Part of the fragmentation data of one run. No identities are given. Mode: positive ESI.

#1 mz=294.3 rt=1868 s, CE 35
249.0 100
250.1 10

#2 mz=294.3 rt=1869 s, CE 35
249.1 100
250.2 10

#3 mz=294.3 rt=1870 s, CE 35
249.0 100
250.0 10

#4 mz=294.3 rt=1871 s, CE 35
249.1 100
250.1 11

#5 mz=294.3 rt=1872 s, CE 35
249.0 100
250.0 10

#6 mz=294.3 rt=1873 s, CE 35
249.0 100
250.0 10

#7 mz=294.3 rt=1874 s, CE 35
249.1 100
250.1 11

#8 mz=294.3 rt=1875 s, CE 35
249.0 100
250.1 9

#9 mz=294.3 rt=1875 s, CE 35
249.0 100
250.0 10

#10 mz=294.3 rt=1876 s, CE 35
249.0 100
250.1 10

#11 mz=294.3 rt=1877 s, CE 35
249.1 100
250.2 9

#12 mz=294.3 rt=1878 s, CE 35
249.0 100
250.1 10

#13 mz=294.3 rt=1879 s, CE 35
249.1 100
250.1 12

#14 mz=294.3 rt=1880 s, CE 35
249.1 100
250.0 10

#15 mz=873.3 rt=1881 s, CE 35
784.1 46
797.4 24
800.7 23
801.4 35
806.1 28
807.2 37
823.8 27
824.8 44
828.7 100
834.9 35
838.7 37
840.1 83
841.2 32
842.4 23
846.1 41
848.2 46
856.9 45
859.4 38

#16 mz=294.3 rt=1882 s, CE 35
249.0 100
250.1 10

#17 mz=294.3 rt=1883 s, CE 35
249.1 100
250.1 9

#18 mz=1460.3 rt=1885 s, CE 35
1129.5 50
1152.0 46
1287.2 58
1311.0 49
1313.8 45
1323.5 46
1325.3 48
1343.6 45
1359.5 49
1360.3 47
1368.6 43
1370.2 100
1384.3 59
1386.4 44
1424.7 54
1426.6 69
1428.6 46
1440.4 79

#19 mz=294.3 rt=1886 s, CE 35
249.1 100
250.1 10

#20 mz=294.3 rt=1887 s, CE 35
249.0 100
250.1 8

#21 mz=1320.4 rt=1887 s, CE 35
871.5 48
1042.9 54
1155.7 51
1190.1 57
1265.0 48
1269.2 57
1276.2 81
1277.6 87
1278.5 47
1282.0 59
1282.9 59
1290.5 91
1293.4 55
1297.3 68
1299.8 43
1300.6 76
1302.0 100
1303.8 47

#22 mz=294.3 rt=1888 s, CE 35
249.0 100
250.1 12

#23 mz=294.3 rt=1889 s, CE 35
249.1 100
250.2 9

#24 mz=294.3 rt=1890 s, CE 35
249.1 100
250.1 10

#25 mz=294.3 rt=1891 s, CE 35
249.1 100
250.2 13

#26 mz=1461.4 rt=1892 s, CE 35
1208.3 51
1288.6 59
1296.4 57
1322.7 41
1333.7 48
1344.8 51
1355.3 47
1358.2 40
1375.8 44
1385.0 100
1408.6 94
1418.0 54
1418.9 44
1427.5 39
1428.5 56
1432.7 49
1437.5 74
1440.0 94

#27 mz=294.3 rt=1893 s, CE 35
249.0 100
250.0 10

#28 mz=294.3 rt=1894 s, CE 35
249.1 100
250.2 10

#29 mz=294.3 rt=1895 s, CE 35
249.0 100
250.0 9

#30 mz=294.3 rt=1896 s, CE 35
249.0 100
250.1 9

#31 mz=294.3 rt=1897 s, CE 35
249.1 100
250.1 10

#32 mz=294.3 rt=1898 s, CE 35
249.0 100
250.0 11

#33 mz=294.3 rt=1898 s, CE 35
249.0 100
250.1 9

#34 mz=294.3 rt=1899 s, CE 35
249.1 100
250.1 9

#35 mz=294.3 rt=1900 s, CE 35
249.0 100
250.0 10

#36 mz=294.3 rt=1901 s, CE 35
249.0 100
250.0 9

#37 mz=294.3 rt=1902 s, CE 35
249.1 100
250.1 11

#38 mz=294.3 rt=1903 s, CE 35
249.0 100
250.1 10

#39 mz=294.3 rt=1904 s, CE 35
249.1 100
250.2 9

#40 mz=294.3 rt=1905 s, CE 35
249.0 100
250.0 11

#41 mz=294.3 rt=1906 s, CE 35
249.0 100
250.1 8

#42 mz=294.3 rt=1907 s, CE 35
249.1 100
250.2 10

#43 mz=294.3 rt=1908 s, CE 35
249.0 100
250.2 9

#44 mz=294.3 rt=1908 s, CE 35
249.0 100
250.1 10

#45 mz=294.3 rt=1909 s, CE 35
249.0 100
250.1 9

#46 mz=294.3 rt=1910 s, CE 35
249.1 100
250.2 10

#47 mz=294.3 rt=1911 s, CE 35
249.1 100
250.1 10

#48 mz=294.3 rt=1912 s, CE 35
249.0 100
250.1 10

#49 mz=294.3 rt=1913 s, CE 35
249.1 100
250.1 10

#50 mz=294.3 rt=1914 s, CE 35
249.1 100
250.1 10

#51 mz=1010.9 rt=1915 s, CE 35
887.5 45
895.7 44
907.1 65
913.7 67
929.4 88
944.2 50
949.5 43
963.3 68
965.3 62
966.6 46
967.6 49
972.4 66
976.3 42
979.9 60
982.0 47
987.3 100
991.4 46
993.9 80

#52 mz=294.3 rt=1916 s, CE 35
249.0 100
250.1 9

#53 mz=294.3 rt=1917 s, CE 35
249.0 100
250.1 11

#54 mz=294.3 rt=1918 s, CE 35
249.0 100
250.1 10

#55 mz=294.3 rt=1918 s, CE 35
249.0 100
250.1 10

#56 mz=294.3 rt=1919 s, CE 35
249.1 100
250.0 11

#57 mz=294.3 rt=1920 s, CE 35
249.0 100
250.0 10

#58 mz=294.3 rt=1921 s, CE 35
249.1 100
250.1 8

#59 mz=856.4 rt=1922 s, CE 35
682.5 34
721.2 38
740.5 42
763.1 76
782.3 76
783.1 36
796.5 96
818.7 57
826.4 73
827.4 68
828.9 71
835.3 72
836.3 100
837.3 55
838.6 56
839.4 87
841.3 67
845.8 39

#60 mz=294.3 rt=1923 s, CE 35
249.0 100
250.1 9

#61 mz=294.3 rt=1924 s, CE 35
249.0 100
250.2 9

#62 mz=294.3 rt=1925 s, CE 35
249.1 100
250.1 9

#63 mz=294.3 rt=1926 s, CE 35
249.0 100
250.1 11

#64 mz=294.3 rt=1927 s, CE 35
249.0 100
250.1 9

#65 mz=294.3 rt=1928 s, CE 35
249.1 100
250.0 10

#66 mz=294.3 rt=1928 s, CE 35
249.0 100
250.0 11

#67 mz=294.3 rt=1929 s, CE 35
249.0 100
250.1 12

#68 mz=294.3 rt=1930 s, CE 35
249.0 100
250.1 11

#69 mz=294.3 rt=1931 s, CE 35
249.0 100
250.0 9

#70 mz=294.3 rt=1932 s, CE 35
249.0 100
250.0 11

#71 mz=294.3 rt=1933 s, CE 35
249.0 100
250.1 10

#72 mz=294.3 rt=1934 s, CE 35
249.1 100
250.1 9

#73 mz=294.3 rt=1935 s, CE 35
249.1 100
250.1 10

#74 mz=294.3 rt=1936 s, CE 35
249.1 100
250.0 10

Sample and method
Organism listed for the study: Arabidopsis thaliana
MS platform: LTQ-FT (Thermo Fisher Scientific)
Sample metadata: organism: Arabidopsis thaliana; tissue: culture cell; ecotype: T87
Data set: Arabidopsis thaliana T87 culture cell metabolite analysis
Repository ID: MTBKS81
